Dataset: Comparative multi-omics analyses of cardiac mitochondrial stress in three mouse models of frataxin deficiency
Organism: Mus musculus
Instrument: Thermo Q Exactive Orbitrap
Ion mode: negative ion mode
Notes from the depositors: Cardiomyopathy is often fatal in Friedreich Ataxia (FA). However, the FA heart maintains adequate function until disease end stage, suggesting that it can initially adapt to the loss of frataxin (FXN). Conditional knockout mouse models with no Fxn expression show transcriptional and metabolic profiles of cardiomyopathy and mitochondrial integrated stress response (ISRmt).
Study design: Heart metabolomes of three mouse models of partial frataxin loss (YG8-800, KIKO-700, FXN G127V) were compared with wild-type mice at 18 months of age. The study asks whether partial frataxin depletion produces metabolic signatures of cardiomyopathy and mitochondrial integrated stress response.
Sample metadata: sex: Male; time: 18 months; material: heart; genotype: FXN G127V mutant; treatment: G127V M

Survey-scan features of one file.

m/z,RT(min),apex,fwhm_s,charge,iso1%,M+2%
157.033,14.88,1.1e4,32,-,-,-
195.077,14.88,9.7e3,16,-,-,-
314.905,14.91,2.1e4,43,-,-,-
312.903,14.91,1.2e4,20,-,-,-
191.009,14.93,4.4e4,28,-,-,-
141.056,14.93,3.1e4,256,-,-,-
121.004,14.93,1.5e4,35,-,-,-
120.045,14.93,1.3e4,24,-,-,-
159.041,14.93,1.2e4,15,-,-,-
196.025,14.95,1.3e4,9,-,-,-
193.050,14.95,1.1e4,26,-,-,-
85.029,14.97,8.8e4,34,-,-,-
190.949,14.97,1.9e4,23,-,-,-
97.029,14.97,1.9e4,253,-,-,-
119.039,14.97,1.8e4,157,-,-,-
142.996,14.97,1.3e4,11,-,-,-
202.987,14.99,2.3e4,249,-,-,-
372.970,14.99,2.2e4,28,-,-,-
158.950,14.99,1.9e4,81,-,-,-
114.030,14.99,1.7e4,84,-,-,-
129.970,14.99,1.3e4,35,-,-,-
220.996,14.99,1.0e4,16,-,-,-
83.014,14.99,1.0e4,31,-,-,-
310.978,15.02,7.5e4,16,-,-,-
191.029,15.02,5.4e4,24,-,-,-
250.145,15.02,1.3e4,16,-,-,-
168.041,15.02,1.3e4,70,-,-,-
97.041,15.02,1.3e4,16,-,-,-
295.994,15.02,1.2e4,12,-,-,-
273.010,15.04,8.7e4,19,1,18,-
213.002,15.04,6.9e4,17,-,-,-
191.013,15.04,5.2e4,25,-,-,-
273.022,15.04,2.9e4,20,-,-,-
168.999,15.04,2.6e4,19,-,-,-
191.089,15.04,2.3e4,12,-,-,-
405.028,15.04,1.8e4,13,-,-,-
312.955,15.04,1.6e4,17,-,-,-
175.013,15.04,1.3e4,9,-,-,-
332.960,15.06,3.6e4,21,-,-,-
288.988,15.06,3.0e4,16,-,-,-
310.965,15.06,2.7e4,20,-,-,-
132.057,15.06,1.2e4,9,-,-,-
293.997,15.08,3.6e4,20,-,-,-
112.012,15.08,3.4e4,27,-,-,-
177.032,15.08,3.3e4,73,-,-,-
114.030,15.08,1.6e4,24,-,-,-
119.025,15.08,1.5e4,11,-,-,-
117.015,15.08,1.3e4,12,-,-,-
195.066,15.08,1.0e4,11,-,-,-
304.188,15.11,7.0e4,23,-,-,-
129.030,15.11,4.5e4,361,-,-,-
217.016,15.11,2.3e4,23,-,-,-
232.988,15.11,2.0e4,19,-,-,-
332.948,15.11,1.6e4,11,-,-,-
199.097,15.11,1.3e4,80,-,-,-
100.986,15.11,1.2e4,16,-,-,-
199.134,15.11,1.0e4,12,-,-,-
295.004,15.13,4.2e4,17,-,-,-
230.151,15.13,2.8e4,21,-,-,-
191.034,15.13,2.6e4,53,-,-,-
276.941,15.13,2.1e4,157,-,-,-
190.952,15.13,1.9e4,7,-,-,-
173.057,15.13,1.2e4,24,-,-,-
241.217,15.13,1.2e4,34,-,-,-
200.056,15.13,1.1e4,16,-,-,-
187.061,15.13,1.1e4,16,-,-,-
304.061,15.15,5.4e4,17,-,-,-
98.036,15.15,1.2e4,42,-,-,-
80.975,15.15,1.2e4,25,-,-,-
154.026,15.17,3.9e4,181,-,-,-
118.005,15.17,1.3e4,26,-,-,-
175.025,15.20,2.4e4,34,-,-,-
119.025,15.20,1.4e4,16,-,-,-
253.093,15.20,1.4e4,31,-,-,-
186.041,15.20,1.2e4,15,-,-,-
205.072,15.20,1.2e4,11,-,-,-
114.936,15.22,4.7e4,9,-,-,-
191.090,15.22,1.7e4,15,-,-,-
197.045,15.22,1.7e4,231,-,-,-
165.041,15.22,1.3e4,47,-,-,-
174.019,15.22,1.2e4,32,-,-,-
185.057,15.22,1.2e4,11,-,-,-
156.998,15.22,9.8e3,8,-,-,-
166.062,15.24,1.5e4,92,-,-,-
108.996,15.24,1.4e4,44,-,-,-
237.098,15.24,1.2e4,42,-,-,-
422.088,15.26,5.5e4,16,-,-,-
135.031,15.26,3.3e4,112,-,-,-
150.001,15.26,2.9e4,23,-,-,-
173.118,15.26,1.5e4,236,-,-,-
177.055,15.26,1.1e4,19,-,-,-
117.023,15.26,1.1e4,27,-,-,-
114.936,15.28,4.3e4,8,-,-,-
170.997,15.28,1.3e4,85,-,-,-
109.008,15.28,1.2e4,50,-,-,-
338.988,15.31,1.1e5,68,1,10,-
360.970,15.31,2.2e4,65,-,-,-
132.982,15.31,2.2e4,250,-,-,-
191.046,15.31,1.5e4,113,-,-,-
144.992,15.31,1.3e4,34,-,-,-
154.034,15.31,1.3e4,19,-,-,-
175.040,15.31,1.2e4,66,-,-,-
484.048,15.33,5.9e4,16,-,-,-
582.025,15.33,1.3e4,8,-,-,-
89.047,15.33,1.3e4,23,-,-,-
97.041,15.33,1.3e4,42,-,-,-
423.091,15.33,1.0e4,9,-,-,-
192.103,15.35,1.2e4,18,-,-,-
169.098,15.37,1.9e4,145,-,-,-
213.026,15.37,1.8e4,188,-,-,-
183.041,15.37,1.2e4,28,-,-,-
122.061,15.37,1.1e4,24,-,-,-
243.062,15.40,1.2e4,38,-,-,-
172.025,15.42,9.8e3,23,-,-,-
200.056,15.44,1.3e4,16,-,-,-
136.991,15.44,9.9e3,20,-,-,-
154.966,15.46,6.9e4,24,-,-,-
260.963,15.46,1.8e4,130,-,-,-
119.024,15.46,1.7e4,47,-,-,-
203.046,15.46,1.3e4,18,-,-,-
336.962,15.46,1.1e4,16,-,-,-
116.983,15.49,3.5e4,38,-,-,-
132.057,15.49,1.3e4,96,-,-,-
177.051,15.49,1.2e4,8,-,-,-
196.025,15.49,1.0e4,15,-,-,-
164.994,15.51,1.3e4,38,-,-,-
187.061,15.51,1.3e4,26,-,-,-
292.915,15.51,1.3e4,11,-,-,-
159.041,15.51,1.0e4,14,-,-,-
358.943,15.53,1.6e4,91,-,-,-
119.025,15.53,1.5e4,47,-,-,-
164.957,15.53,1.0e4,12,-,-,-
199.134,15.53,1.0e4,31,-,-,-
150.001,15.56,2.8e4,15,-,-,-
83.014,15.56,1.3e4,15,-,-,-
312.903,15.56,1.1e4,24,-,-,-
156.998,15.56,1.0e4,15,-,-,-
323.146,15.58,2.1e4,18,-,-,-
170.082,15.58,1.7e4,148,-,-,-
171.041,15.58,1.5e4,184,-,-,-
185.057,15.58,1.3e4,74,-,-,-
193.050,15.60,1.2e4,45,-,-,-
163.999,15.60,1.1e4,26,-,-,-
174.992,15.62,6.3e4,259,-,-,-
80.975,15.62,1.1e4,24,-,-,-
149.989,15.65,1.8e4,104,-,-,-
118.005,15.65,1.3e4,24,-,-,-
110.001,15.65,1.1e4,8,-,-,-
141.012,15.65,1.1e4,12,-,-,-
177.033,15.67,3.1e4,73,-,-,-
144.038,15.67,2.3e4,382,-,-,-
150.042,15.67,2.0e4,237,-,-,-
119.031,15.67,1.4e4,37,-,-,-
117.015,15.67,1.1e4,9,-,-,-
156.005,15.69,5.7e4,149,-,-,-
111.028,15.69,2.2e4,250,-,-,-
100.986,15.69,1.1e4,22,-,-,-
198.077,15.71,1.2e4,65,-,-,-
200.056,15.74,1.3e4,14,-,-,-
176.981,15.74,1.2e4,7,-,-,-
120.045,15.74,1.2e4,18,-,-,-
186.041,15.74,1.1e4,31,-,-,-
98.967,15.76,3.7e4,184,-,-,-
154.928,15.76,3.6e4,165,-,-,-
156.925,15.76,1.4e4,110,-,-,-
114.936,15.78,4.3e4,22,-,-,-
150.001,15.78,2.7e4,14,-,-,-
168.005,15.78,2.1e4,137,-,-,-
287.110,15.78,1.7e4,16,-,-,-
143.054,15.78,1.4e4,169,-,-,-
303.087,15.78,1.3e4,15,-,-,-
240.871,15.80,5.2e4,30,-,-,-
156.895,15.80,1.5e4,14,-,-,-
289.010,15.80,1.4e4,11,-,-,-
227.101,15.83,6.4e4,27,-,-,-
235.953,15.83,3.5e4,55,-,-,-
203.057,15.83,2.2e4,31,-,-,-
160.893,15.83,1.9e4,23,-,-,-
159.894,15.83,1.7e4,26,-,-,-
234.872,15.85,3.4e4,24,-,-,-
238.870,15.85,3.2e4,29,-,-,-
162.893,15.85,2.6e4,34,-,-,-
347.060,15.85,1.9e4,26,-,-,-
230.076,15.85,1.5e4,22,-,-,-
177.055,15.85,1.4e4,16,-,-,-
187.061,15.85,1.1e4,19,-,-,-
189.040,15.85,1.0e4,15,-,-,-
265.057,15.87,3.6e4,23,-,-,-
237.871,15.87,2.8e4,27,-,-,-
239.871,15.87,1.8e4,35,-,-,-
192.103,15.87,1.1e4,19,-,-,-
579.027,15.89,3.8e4,16,-,-,-
242.873,15.89,2.0e4,35,-,-,-
239.140,15.89,1.9e4,245,-,-,-
208.054,15.89,1.2e4,37,-,-,-
236.870,15.92,2.0e4,30,-,-,-
129.970,15.92,1.3e4,18,-,-,-
192.958,15.96,2.1e4,212,-,-,-
142.996,15.96,1.4e4,84,-,-,-
173.057,15.99,1.0e4,11,-,-,-
153.039,15.99,9.9e3,12,-,-,-
208.935,16.01,2.7e4,43,-,-,-
177.055,16.03,1.3e4,7,-,-,-
159.041,16.03,1.3e4,27,-,-,-
209.057,16.03,1.2e4,51,-,-,-
210.931,16.03,1.0e4,12,-,-,-
114.030,16.05,1.7e4,49,-,-,-
184.938,16.05,1.2e4,18,-,-,-
117.015,16.05,1.1e4,10,-,-,-
157.033,16.05,1.1e4,14,-,-,-
146.036,16.05,1.1e4,22,-,-,-
164.957,16.08,1.2e4,14,-,-,-
129.970,16.08,1.1e4,7,-,-,-
187.051,16.08,1.0e4,11,-,-,-
136.991,16.12,1.0e4,23,-,-,-
166.054,16.17,2.0e4,227,-,-,-
172.958,16.19,3.8e4,119,-,-,-
117.024,16.19,1.1e4,47,-,-,-
114.936,16.21,4.7e4,100,-,-,-
119.025,16.21,1.5e4,17,-,-,-
170.082,16.21,1.4e4,106,-,-,-
183.066,16.21,1.1e4,24,-,-,-
271.081,16.23,2.7e4,26,-,-,-
137.987,16.23,1.6e4,69,-,-,-
196.025,16.23,1.4e4,31,-,-,-
337.111,16.26,2.3e4,27,-,-,-
106.041,16.26,1.7e4,165,-,-,-
253.093,16.26,1.2e4,46,-,-,-
255.107,16.28,1.0e5,26,-,-,-
131.082,16.28,6.6e4,24,-,-,-
237.124,16.28,3.8e4,183,-,-,-
293.063,16.28,3.3e4,24,-,-,-
137.044,16.28,1.7e4,180,-,-,-
209.081,16.28,1.4e4,24,-,-,-
113.027,16.28,1.2e4,19,-,-,-
241.217,16.28,1.2e4,24,-,-,-
156.998,16.28,1.1e4,26,-,-,-
154.034,16.30,1.3e4,23,-,-,-
174.102,16.30,1.2e4,19,-,-,-
231.063,16.32,2.1e4,26,-,-,-
140.072,16.32,1.3e4,144,-,-,-
168.041,16.32,1.3e4,91,-,-,-
90.019,16.32,1.1e4,8,-,-,-
154.023,16.32,1.1e4,19,-,-,-
375.066,16.35,1.8e4,23,-,-,-
128.040,16.37,2.1e4,80,-,-,-
199.134,16.37,1.3e4,27,-,-,-
203.046,16.37,1.1e4,11,-,-,-
137.072,16.37,1.1e4,13,-,-,-
187.072,16.37,1.0e4,13,-,-,-
196.895,16.39,1.7e4,57,-,-,-
119.031,16.39,1.5e4,88,-,-,-
237.098,16.41,1.1e4,8,-,-,-
135.895,16.43,1.1e5,79,-,-,-
272.883,16.43,9.6e4,72,-,-,-
192.911,16.43,5.3e4,81,-,-,-
167.035,16.43,4.8e4,414,-,-,-
177.032,16.43,3.4e4,58,-,-,-
181.050,16.43,1.7e4,288,-,-,-
119.025,16.43,1.7e4,19,-,-,-
122.036,16.43,1.4e4,43,-,-,-
129.067,16.43,1.2e4,9,-,-,-
109.008,16.43,9.7e3,43,-,-,-
108.045,16.46,6.3e4,421,-,-,-
137.892,16.46,3.3e4,79,-,-,-
220.996,16.46,9.8e3,15,-,-,-
196.903,16.48,3.6e4,81,-,-,-
193.062,16.48,1.4e4,149,-,-,-
127.034,16.48,1.1e4,14,-,-,-
270.102,16.50,6.0e4,289,-,-,-
312.903,16.50,1.4e4,62,-,-,-
198.918,16.50,1.1e4,38,-,-,-
137.987,16.50,1.1e4,9,-,-,-
266.089,16.52,1.4e4,64,-,-,-
183.041,16.52,1.4e4,55,-,-,-
138.067,16.52,1.2e4,12,-,-,-
141.067,16.52,1.0e4,27,-,-,-
204.971,16.55,1.2e4,34,-,-,-
161.914,16.55,1.2e4,22,-,-,-
186.041,16.57,1.3e4,69,-,-,-
134.025,16.59,3.8e4,261,-,-,-
177.032,16.59,3.4e4,37,-,-,-
130.061,16.59,2.1e4,203,-,-,-
198.959,16.59,2.1e4,172,-,-,-
128.031,16.59,2.0e4,111,-,-,-
119.025,16.59,1.6e4,31,-,-,-
138.039,16.59,1.5e4,237,-,-,-
106.023,16.59,1.1e4,20,-,-,-
177.051,16.59,1.0e4,22,-,-,-
128.031,16.62,1.7e4,26,-,-,-
231.006,16.64,1.6e4,218,-,-,-
196.910,16.64,1.5e4,70,-,-,-
434.928,16.64,1.4e4,48,-,-,-
184.938,16.64,1.4e4,51,-,-,-
144.992,16.64,1.3e4,80,-,-,-
328.925,16.66,4.5e4,127,-,-,-
158.950,16.66,1.4e4,54,-,-,-
172.025,16.66,1.1e4,16,-,-,-
202.026,16.68,3.7e4,253,-,-,-
406.902,16.68,2.1e4,104,-,-,-
273.883,16.68,1.9e4,84,-,-,-
187.010,16.68,1.6e4,175,-,-,-
175.040,16.68,1.5e4,98,-,-,-
416.972,16.68,1.2e4,18,-,-,-
118.005,16.68,1.1e4,23,-,-,-
150.056,16.71,5.3e4,416,-,-,-
162.056,16.71,1.8e4,284,-,-,-
408.891,16.71,1.2e4,20,-,-,-
146.036,16.71,1.1e4,57,-,-,-
89.027,16.73,2.6e4,42,-,-,-
216.854,16.73,1.6e4,43,-,-,-
166.062,16.73,1.2e4,50,-,-,-
80.975,16.73,1.2e4,39,-,-,-
150.001,16.75,2.5e4,24,-,-,-
97.041,16.75,1.3e4,81,-,-,-
166.994,16.75,1.1e4,49,-,-,-
159.041,16.75,1.0e4,31,-,-,-
250.948,16.77,2.8e4,133,-,-,-
199.097,16.77,1.1e4,64,-,-,-
196.025,16.77,1.1e4,26,-,-,-
177.032,16.80,3.0e4,29,-,-,-
130.061,16.80,1.8e4,11,-,-,-
334.969,16.80,1.6e4,117,-,-,-
165.056,16.82,1.9e4,256,-,-,-
196.984,16.82,1.8e4,41,-,-,-
374.961,16.82,1.7e4,71,-,-,-
256.991,16.84,4.9e4,146,-,-,-
218.006,16.84,2.8e4,245,-,-,-
118.005,16.84,1.3e4,18,-,-,-
113.027,16.84,1.1e4,38,-,-,-
212.056,16.84,9.9e3,7,-,-,-
83.014,16.86,1.2e4,22,-,-,-
447.035,16.86,1.1e4,16,-,-,-
175.051,16.89,1.8e4,249,-,-,-
174.019,16.89,1.2e4,26,-,-,-
126.905,16.89,1.0e4,8,-,-,-
162.077,16.91,2.0e4,253,-,-,-
136.015,16.91,1.2e4,12,-,-,-
96.960,16.91,1.1e4,12,-,-,-
100.986,16.91,1.1e4,20,-,-,-
154.023,16.91,1.1e4,20,-,-,-
134.897,16.93,2.6e4,20,-,-,-
132.900,16.96,4.4e4,79,-,-,-
358.943,16.96,1.7e4,68,-,-,-
125.061,16.96,1.3e4,81,-,-,-
205.035,16.96,1.2e4,56,-,-,-
203.046,16.96,1.1e4,16,-,-,-
241.217,16.96,9.9e3,15,-,-,-
129.970,16.96,9.9e3,26,-,-,-
118.041,16.98,2.5e4,285,-,-,-
110.044,16.98,1.6e4,184,-,-,-
176.981,16.98,1.6e4,79,-,-,-
138.067,16.98,1.3e4,8,-,-,-
117.024,16.98,1.0e4,31,-,-,-
394.906,17.00,2.1e4,96,-,-,-
119.025,17.00,1.6e4,23,-,-,-
256.236,17.00,1.6e4,137,-,-,-
206.046,17.00,1.5e4,171,-,-,-
154.034,17.00,1.1e4,33,-,-,-
177.102,17.00,1.1e4,26,-,-,-
158.939,17.02,1.7e4,76,-,-,-
162.983,17.02,1.3e4,39,-,-,-
249.062,17.02,1.0e4,22,-,-,-
177.067,17.02,9.9e3,20,-,-,-
202.029,17.05,1.4e4,8,-,-,-
243.062,17.05,1.2e4,30,-,-,-
99.926,17.05,1.0e4,16,-,-,-
391.021,17.07,4.9e4,320,-,-,-
153.056,17.07,2.0e4,232,-,-,-
157.025,17.07,1.8e4,41,-,-,-
342.966,17.07,1.3e4,33,-,-,-
120.045,17.07,1.3e4,98,-,-,-
106.023,17.07,9.7e3,7,-,-,-
114.934,17.09,6.7e4,80,-,-,-
209.057,17.09,1.1e4,27,-,-,-
299.007,17.11,6.5e4,103,-,-,-
214.981,17.11,3.1e4,136,-,-,-
171.030,17.11,1.4e4,169,-,-,-
108.997,17.11,1.3e4,106,-,-,-
177.032,17.14,3.0e4,28,-,-,-
122.061,17.14,1.5e4,29,-,-,-
195.077,17.14,9.9e3,11,-,-,-
222.028,17.16,3.8e4,153,-,-,-
89.046,17.16,1.3e4,29,-,-,-
200.056,17.16,1.2e4,43,-,-,-
250.145,17.16,1.1e4,11,-,-,-
198.077,17.16,1.1e4,35,-,-,-
135.020,17.18,2.6e4,235,-,-,-
92.034,17.18,1.9e4,261,-,-,-
127.034,17.18,1.4e4,24,-,-,-
201.077,17.18,1.1e4,16,-,-,-
176.057,17.18,1.1e4,12,-,-,-
91.004,17.18,1.0e4,8,-,-,-
89.027,17.20,2.8e4,24,-,-,-
205.072,17.20,1.5e4,126,-,-,-
122.036,17.20,1.2e4,38,-,-,-
426.022,17.20,1.2e4,22,-,-,-
452.939,17.20,1.2e4,49,-,-,-
292.958,17.23,4.1e4,137,-,-,-
169.050,17.23,2.6e4,259,-,-,-
